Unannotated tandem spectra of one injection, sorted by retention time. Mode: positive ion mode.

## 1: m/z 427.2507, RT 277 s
# m/z,интенсивность
59.0600,0.03
129.0534,0.01
164.9910,0.06
165.1666,0.02
179.0008,0.20
194.9928,0.02
247.0540,0.03
247.0686,0.01
329.1470,0.03
409.2601,0.03
410.3801,0.06
410.4301,0.01
427.2480,1.00

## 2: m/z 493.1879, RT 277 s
# m/z,интенсивность
102.1266,0.08
103.0838,0.04
103.1334,0.07
147.1212,0.03
159.0831,0.07
179.0247,0.03
211.0541,0.02
223.0520,0.15
225.0719,0.02
279.1109,0.01
335.1882,0.06
432.9844,0.03
433.1529,0.12
435.4055,0.04
493.1844,1.00

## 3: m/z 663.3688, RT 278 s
# m/z,интенсивность
59.0607,0.02
184.0726,0.19
185.0728,0.10
186.0763,0.05
301.1420,0.02
401.9937,0.05
478.0637,0.05
490.0544,0.03
551.3247,0.06
556.0911,0.02
603.3676,0.03
603.4283,0.06
605.3182,0.14
607.3777,0.02
607.3998,0.04
622.3223,0.03
661.4142,0.06
663.3702,1.00

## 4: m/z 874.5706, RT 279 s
# m/z,интенсивность
59.0671,0.01
184.0696,0.06
237.1631,0.02
253.1632,0.03
254.0510,0.01
254.1490,0.05
254.1950,0.01
273.2120,0.01
575.5150,0.05
577.5304,0.03
597.4623,0.04
643.2800,0.04
816.5689,0.03
856.5776,0.18
856.6118,0.05
857.5293,0.02
874.5804,1.00

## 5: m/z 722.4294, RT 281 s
# m/z,интенсивность
102.1284,0.23
509.1781,0.07
565.2472,0.05
621.3078,0.77
722.4240,1.00

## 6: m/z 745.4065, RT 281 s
# m/z,интенсивность
59.0640,0.13
125.1075,0.57
184.0735,0.20
622.2968,0.08
643.2966,0.29
644.2548,0.04
644.3008,0.74
745.3981,1.00

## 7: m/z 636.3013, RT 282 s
# m/z,интенсивность
335.1684,0.05
509.1878,0.51
509.2079,0.20
565.2285,1.00
619.4414,0.30
621.2983,0.11
621.3196,0.79

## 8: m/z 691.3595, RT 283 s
# m/z,интенсивность
71.0623,0.18
184.0737,0.04
301.1436,0.01
413.2510,0.02
413.2763,0.01
661.4082,0.01
673.5154,0.02
691.3660,1.00

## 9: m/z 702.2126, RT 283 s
# m/z,интенсивность
207.0322,0.04
223.0632,0.16
267.0001,0.12
281.0519,0.18
297.0811,0.12
315.0927,0.04
341.0182,0.28
355.0702,0.66
371.1016,0.68
429.0883,0.49
445.1198,0.50
519.1370,0.04
644.2911,0.04
667.1763,0.17
702.2123,1.00

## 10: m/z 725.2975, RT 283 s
# m/z,интенсивность
622.3076,0.06
623.3323,0.07
624.3170,0.08
643.2878,1.00
684.2180,0.05
725.2927,0.63

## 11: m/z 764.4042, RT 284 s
# m/z,интенсивность
143.1539,0.13
509.1879,0.07
565.2492,0.10
579.5295,0.10
621.3085,1.00
623.5110,0.05
663.3237,0.13
704.3090,0.11
764.4084,0.12

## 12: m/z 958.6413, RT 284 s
# m/z,интенсивность
338.3423,0.05
509.1821,0.06
565.2460,0.10
621.3080,1.00
958.6362,0.60

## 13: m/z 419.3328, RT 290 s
# m/z,интенсивность
57.0741,0.10
71.0871,0.22
85.1026,0.13
127.1474,0.21
149.0229,1.00
167.0329,0.08
275.1630,0.34
293.1775,0.19

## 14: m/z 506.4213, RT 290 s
# m/z,интенсивность
88.1132,0.55
377.1789,0.03
377.1942,0.04
418.3655,0.04
433.1654,0.03
446.3649,0.03
488.3841,0.02
489.3026,0.06
489.3230,0.11
506.4146,1.00

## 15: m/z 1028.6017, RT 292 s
# m/z,интенсивность
391.2835,0.05
565.2448,0.06
621.3083,1.00
638.3376,0.37
1028.6089,0.22

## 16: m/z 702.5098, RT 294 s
# m/z,интенсивность
184.0725,0.18
207.0315,0.06
223.0631,0.19
266.9992,0.18
281.0513,0.24
297.0813,0.12
315.0938,0.04
341.0182,0.37
355.0701,0.79
371.1010,0.77
429.0886,0.59
445.1200,0.59
519.1380,0.05
643.2918,0.15
644.2927,0.16
667.1771,0.19
685.1944,0.04
702.5064,1.00

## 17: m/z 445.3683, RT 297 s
# m/z,интенсивность
137.0595,0.03
139.0755,0.02
151.0769,0.02
165.0920,0.02
177.0888,0.03
193.1246,0.02
207.1375,0.03
277.2184,0.02
291.2360,0.02
305.2463,0.02
341.0165,0.02
385.3396,0.06
399.3699,0.03
403.3577,0.09
417.3782,0.12
427.3557,0.09
428.3729,0.10
445.3676,1.00

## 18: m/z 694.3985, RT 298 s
# m/z,интенсивность
74.0963,0.05
579.5319,0.96
694.3947,1.00

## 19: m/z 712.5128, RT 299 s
# m/z,интенсивность
59.0633,0.02
88.1127,0.06
133.0822,0.02
281.0449,0.01
639.3334,0.02
650.2968,0.01
652.3248,0.02
653.4716,0.01
694.3648,0.01
695.4940,0.02
695.5201,0.01
710.2651,0.03
712.5180,1.00

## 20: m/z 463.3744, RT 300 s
# m/z,интенсивность
73.0797,0.02
137.0546,0.02
163.0659,0.02
167.0707,0.02
177.0905,0.04
277.2377,0.01
301.1422,0.04
340.9384,0.02
342.0220,0.02
380.2254,0.02
399.3657,0.01
403.3477,0.04
427.3568,0.03
428.1800,0.02
445.3601,0.11
445.3751,0.13
445.4075,0.02
463.3796,1.00

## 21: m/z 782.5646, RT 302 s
# m/z,интенсивность
184.0710,0.14
375.2477,0.01
514.4502,0.05
616.3920,0.01
616.4090,0.02
617.4011,0.02
623.5183,0.05
638.4620,0.14
684.5414,0.02
697.5250,0.32
698.5074,0.02
720.4991,0.03
720.5397,0.01
723.4809,0.01
724.3307,0.05
764.5540,0.28
764.6053,0.02
782.5662,1.00

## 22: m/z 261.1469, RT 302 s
# m/z,интенсивность
59.0614,0.06
98.9745,0.73
140.0043,0.18
141.0031,0.36
158.9937,1.00

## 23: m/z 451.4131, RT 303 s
# m/z,интенсивность
59.0636,0.74
60.0623,0.11
88.1130,0.14
102.1288,0.11
433.4126,0.23
433.4340,0.23
434.3316,0.98
434.3600,0.23
451.4093,1.00

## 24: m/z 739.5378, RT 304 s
# m/z,интенсивность
59.0630,0.11
514.4462,0.31
556.4806,0.97
616.3732,0.26
616.4082,0.43
622.4678,0.09
638.4553,0.96
680.4327,0.18
680.4775,0.90
697.5067,0.27
697.5490,1.00
698.5250,0.55
698.5591,0.18
719.5147,0.83

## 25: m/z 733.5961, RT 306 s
# m/z,интенсивность
184.0724,0.22
675.5411,1.00
733.5910,0.21

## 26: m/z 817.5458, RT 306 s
# m/z,интенсивность
163.1113,0.07
184.0713,0.02
219.1726,0.10
470.2210,0.04
503.2946,0.04
576.2628,0.16
632.3243,0.21
632.3755,0.03
688.3920,0.61
697.5049,0.02
713.4943,0.06
744.4561,0.17
757.5583,0.04
800.5461,0.03
817.5455,1.00

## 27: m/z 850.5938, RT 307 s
# m/z,интенсивность
184.0725,0.14
832.5801,0.79
850.5872,1.00

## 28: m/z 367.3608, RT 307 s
# m/z,интенсивность
88.1128,1.00
89.1169,0.43
279.1422,0.08
280.0915,0.06
285.2999,0.07
322.2990,0.06
322.3138,0.07
335.3243,0.14

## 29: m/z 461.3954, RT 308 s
# m/z,интенсивность
71.0635,0.06
153.0487,0.02
153.0592,0.02
165.0854,0.02
177.0894,0.05
301.1373,0.04
411.3558,0.03
419.3382,0.03
419.3668,0.11
429.3773,0.34
461.4010,1.00

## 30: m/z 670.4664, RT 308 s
# m/z,интенсивность
119.0875,0.13
239.2363,0.04
367.2784,0.11
385.2942,0.26
501.3513,0.19
519.3745,0.47
653.4178,0.13
653.4430,0.33
653.4778,0.44
653.5497,0.05
670.4618,1.00

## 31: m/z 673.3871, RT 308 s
# m/z,интенсивность
59.0624,0.04
184.0680,0.22
223.0580,0.16
413.2711,0.44
416.0302,1.00

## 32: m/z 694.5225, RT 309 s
# m/z,интенсивность
415.2873,0.05
474.4541,0.04
579.5366,1.00
694.5199,0.57

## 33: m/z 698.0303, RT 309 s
# m/z,интенсивность
514.4575,0.65
638.4527,1.00
639.4530,0.17
698.0281,0.08

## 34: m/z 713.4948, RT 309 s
# m/z,интенсивность
59.0630,0.01
162.9551,0.01
184.0735,0.05
435.3482,0.02
503.3054,0.02
503.3203,0.01
530.4225,0.02
654.3745,0.01
654.4248,0.13
654.4612,0.02
713.4919,1.00

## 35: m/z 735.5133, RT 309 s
# m/z,интенсивность
184.0698,0.06
184.0828,0.07
185.0808,0.09
457.3231,0.14
514.4592,0.15
594.5108,0.16
617.1955,0.08
676.4822,0.07
677.5483,1.00
705.4928,0.09

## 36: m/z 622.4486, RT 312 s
# m/z,интенсивность
119.0856,0.13
223.0534,0.14
271.2092,0.13
327.0836,0.12
335.1786,0.14
336.1772,0.10
341.0189,0.15
399.3250,0.11
429.0874,0.34
453.1368,0.12
454.1343,0.12
471.3582,0.15
509.1818,0.25
510.1879,1.00
565.2426,0.11
566.2495,0.71
605.3178,0.18
605.4167,0.65

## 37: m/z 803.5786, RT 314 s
# m/z,интенсивность
184.0725,0.19
413.2645,0.28
713.4881,0.05
785.5903,1.00

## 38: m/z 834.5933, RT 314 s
# m/z,интенсивность
184.0720,0.04
219.1752,0.02
236.2402,0.02
264.2722,0.01
474.4793,0.01
492.4800,0.17
510.4776,0.05
540.4907,0.02
651.5059,0.02
723.5381,0.02
775.4791,0.05
776.5367,0.03
776.5648,0.02
776.6060,0.02
814.0045,0.02
816.5437,0.03
816.5901,0.30
834.5918,1.00

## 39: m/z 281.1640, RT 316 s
# m/z,интенсивность
121.0240,0.04
122.0332,0.05
149.0222,0.51
150.0266,0.85
151.0284,1.00
205.0826,0.06
206.0897,0.11
207.0906,0.21
248.9835,0.09
265.0155,0.11
281.1619,0.30

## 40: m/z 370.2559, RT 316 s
# m/z,интенсивность
118.9264,0.01
162.9426,0.15
162.9539,0.03
184.0642,0.02
184.0767,0.03
222.0213,0.04
262.2464,0.16
325.3292,0.02
353.3214,0.11
353.3418,0.15
361.2522,0.18
361.2704,0.05
370.2538,1.00

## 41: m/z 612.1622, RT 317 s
# m/z,интенсивность
207.0324,0.16
223.0630,0.26
266.9956,0.06
281.0500,1.00
297.0800,0.73
299.0599,0.11
355.0694,0.95
371.0992,0.05
373.0804,0.09
595.1340,0.35
612.1608,0.90

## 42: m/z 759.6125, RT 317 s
# m/z,интенсивность
184.0725,0.20
701.5580,1.00
759.6085,0.24

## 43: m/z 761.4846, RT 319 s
# m/z,интенсивность
184.0710,0.13
185.0758,0.05
219.1735,0.61
602.5236,0.03
632.3317,0.20
632.3631,0.09
664.4683,0.05
688.3939,0.31
702.5615,0.16
703.5680,0.72
723.5370,0.07
743.5466,0.03
744.4542,0.29
761.4860,1.00

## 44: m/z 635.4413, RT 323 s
# m/z,интенсивность
59.0629,0.04
575.4699,0.10
618.4500,0.07
635.4470,1.00

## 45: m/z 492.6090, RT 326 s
# m/z,интенсивность
102.1284,1.00
149.0230,0.07
307.1050,0.06
363.1756,0.19
391.2776,0.09
429.3639,0.64
447.3437,0.07
475.3055,0.07
475.4284,0.07

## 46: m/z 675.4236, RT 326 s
# m/z,интенсивность
184.0726,0.14
673.2682,0.01
675.4190,1.00

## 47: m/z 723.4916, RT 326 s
# m/z,интенсивность
184.0730,0.10
540.4731,0.80
664.4666,1.00
721.2469,0.05

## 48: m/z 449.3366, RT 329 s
# m/z,интенсивность
59.0630,0.36
166.0919,0.02
431.3816,0.13
449.3411,1.00

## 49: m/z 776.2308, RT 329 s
# m/z,интенсивность
207.0293,0.03
223.0630,0.09
266.9984,0.09
281.0503,0.24
297.0816,0.10
341.0171,0.20
355.0695,0.51
371.1012,0.60
389.1108,0.05
415.0370,0.04
429.0874,0.30
445.1192,0.35
503.1070,0.23
519.1382,0.09
741.1938,0.27
776.2309,1.00

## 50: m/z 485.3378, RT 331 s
# m/z,интенсивность
59.0625,0.25
88.1108,0.04
256.2464,0.07
467.3539,0.03
468.4193,0.09
485.3392,1.00

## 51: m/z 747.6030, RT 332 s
# m/z,интенсивность
184.0732,0.24
301.1410,0.15
465.3394,0.01
469.3622,0.12
689.5598,0.22
729.5856,0.04
729.6185,0.01
741.5361,0.02
742.5502,0.04
747.5974,1.00

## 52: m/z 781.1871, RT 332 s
# m/z,интенсивность
184.0719,0.06
283.0512,0.01
284.0483,0.01
356.0696,0.01
357.0686,0.03
358.0702,0.02
359.0689,0.01
372.1031,0.01
373.1032,0.02
374.0960,0.02
375.0951,0.02
432.0975,0.01
433.0871,0.01
448.1149,0.01
450.1221,0.01
506.1037,0.01
746.1977,0.04
781.1956,1.00

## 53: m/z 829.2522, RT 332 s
# m/z,интенсивность
69.0479,0.08
71.0611,0.05
71.0721,0.03
86.0993,0.03
184.0724,0.42
502.3219,0.05
502.3424,0.02
768.4825,0.06
769.4806,0.06
770.4636,0.06
810.5609,0.26
810.5968,0.04
810.6230,0.09
811.5641,0.06
811.5897,0.50
811.6274,0.12
829.2592,1.00

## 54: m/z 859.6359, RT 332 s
# m/z,интенсивность
413.2652,1.00
469.3358,0.06
469.3664,0.07
693.4510,0.04
752.5515,0.09
777.5244,0.13
800.5151,0.06
801.6044,0.05
801.6391,0.04

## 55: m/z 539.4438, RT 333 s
# m/z,интенсивность
59.0637,0.17
88.1106,0.15
261.1022,0.10
522.1053,0.05
522.4149,0.17
539.4382,1.00

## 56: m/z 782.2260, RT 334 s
# m/z,интенсивность
124.9949,0.08
184.0716,1.00
185.0695,0.05
185.0753,0.05
283.0402,0.08
344.0146,0.11
357.0762,0.11
358.0778,0.13
359.0820,0.04
373.0926,0.10
434.0930,0.10
448.1174,0.08
449.1046,0.08
508.1102,0.05
509.0890,0.08
521.1350,0.11
737.5667,0.13
752.5134,0.10

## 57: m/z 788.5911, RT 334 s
# m/z,интенсивность
184.0725,0.12
730.5364,1.00
788.5867,0.31

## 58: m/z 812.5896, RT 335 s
# m/z,интенсивность
184.0724,0.12
752.5320,0.05
754.5313,1.00
794.6006,0.12
812.5858,0.52

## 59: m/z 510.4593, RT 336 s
# m/z,интенсивность
59.0647,0.12
452.3989,0.01
461.4013,0.01
469.3366,0.12
475.4543,0.06
492.4862,0.04
493.4326,0.04
510.4651,1.00

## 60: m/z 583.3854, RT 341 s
# m/z,интенсивность
219.1744,1.00
583.3845,0.92

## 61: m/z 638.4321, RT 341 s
# m/z,интенсивность
223.0512,0.06
279.1160,0.05
335.1788,0.04
453.1212,0.06
509.1841,0.20
565.2449,0.15
565.2704,0.04
621.3080,1.00

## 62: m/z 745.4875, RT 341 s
# m/z,интенсивность
163.1090,0.06
184.0744,0.71
203.1397,0.04
219.1719,0.87
310.3055,0.17
311.3012,0.06
311.3137,0.08
685.6077,0.03
689.5455,0.07
727.5912,0.11
728.4572,0.07
745.4860,1.00

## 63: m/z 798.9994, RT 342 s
# m/z,интенсивность
184.0709,1.00
219.1775,0.15

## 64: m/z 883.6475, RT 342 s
# m/z,интенсивность
100.1126,0.61
184.0710,0.62
317.1347,0.12
446.1527,0.39
665.3224,0.60
665.3582,0.39
720.4347,0.18
725.5562,0.09
756.5611,0.09
780.5392,0.28
782.5438,0.37
823.4994,1.00
823.5433,0.43
825.5744,0.29
880.7963,0.20

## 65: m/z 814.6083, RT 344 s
# m/z,интенсивность
184.0723,0.11
756.5514,1.00
814.6016,0.30

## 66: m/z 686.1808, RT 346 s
# m/z,интенсивность
223.0594,0.05
267.0012,0.09
281.0515,0.13
297.0842,0.03
341.0159,0.07
355.0711,0.59
371.0996,0.54
391.2820,0.03
429.0887,0.10
445.1133,0.06
669.4598,0.03
686.1815,1.00

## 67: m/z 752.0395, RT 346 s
# m/z,интенсивность
184.0755,0.23
185.0756,0.07
542.4888,0.19
595.4416,0.04
595.4691,0.09
666.4733,0.14
666.5052,0.07
704.5629,0.07
704.5797,0.05
704.6302,0.06
705.5598,0.06
725.5493,1.00
752.0369,0.39

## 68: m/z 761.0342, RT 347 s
# m/z,интенсивность
184.0707,0.14
478.3269,0.04
703.5702,1.00
761.0344,0.89

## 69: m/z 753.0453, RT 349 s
# m/z,интенсивность
184.0721,0.40
542.5030,0.07
619.4549,0.13
666.4893,0.42
703.5752,0.83
725.5468,1.00
726.5574,0.06
743.4584,0.11
743.4933,0.06
753.0487,0.32

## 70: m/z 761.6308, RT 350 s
# m/z,интенсивность
184.0729,0.21
703.5739,1.00
761.6266,0.18

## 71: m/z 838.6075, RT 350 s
# m/z,интенсивность
184.0730,0.10
780.5527,1.00
838.6026,0.26

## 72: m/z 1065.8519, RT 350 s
# m/z,интенсивность
184.0748,0.14
666.4620,0.05
703.5731,1.00
704.5756,0.04
725.5562,0.68
726.5549,0.04
1065.8413,0.54

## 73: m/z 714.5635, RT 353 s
# m/z,интенсивность
184.0717,0.17
542.4919,0.04
573.4857,1.00
666.4869,0.08
703.5735,0.26

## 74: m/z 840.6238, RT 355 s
# m/z,интенсивность
184.0731,0.11
782.5690,1.00
840.6204,0.24

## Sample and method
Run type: pooled QC
Method: positive mode QTOF
Study: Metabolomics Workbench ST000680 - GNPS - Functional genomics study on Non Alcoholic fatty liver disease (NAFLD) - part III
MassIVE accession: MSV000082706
